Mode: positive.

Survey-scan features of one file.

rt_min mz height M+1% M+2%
16.40 619.610 3.9e1 - -
16.40 675.652 3.0e1 - -
16.40 612.647 1.6e1 - -
16.41 588.548 4.7e1 - -
16.41 146.984 4.6e1 - -
16.41 700.648 3.1e1 - -
16.41 496.487 2.8e1 50 -
16.41 837.598 2.6e1 - -
16.41 494.467 2.5e1 - -
16.41 741.665 1.4e1 - -
16.41 582.477 1.2e1 - -
16.41 560.520 3.5e1 - -
16.41 629.577 3.2e1 - -
16.41 586.546 2.9e1 - -
16.41 657.607 2.8e1 - -
16.41 696.662 2.7e1 - -
16.41 545.483 1.9e1 - -
16.42 550.537 4.8e1 - -
16.42 546.506 2.6e1 - -
16.42 559.493 2.2e1 - -
16.42 663.449 1.4e1 - -
16.43 662.661 5.1e1 - -
16.43 595.605 4.1e1 - -
16.43 656.615 3.3e1 - -
16.43 597.612 2.9e1 - -
16.43 561.512 2.6e1 - -
16.43 611.530 2.2e1 - -
16.43 243.897 2.0e1 - -
16.43 832.648 1.4e1 - -
16.43 129.994 1.0e1 - -
16.44 581.582 4.5e1 - -
16.44 609.622 4.2e1 - -
16.44 698.644 2.6e1 - -
16.44 484.393 2.5e1 - -
16.44 512.516 2.4e1 - -
16.44 793.566 2.2e1 - -
16.44 575.410 1.3e1 - -
16.45 577.547 4.1e1 - -
16.45 102.084 2.6e1 - -
16.45 788.618 2.5e1 - -
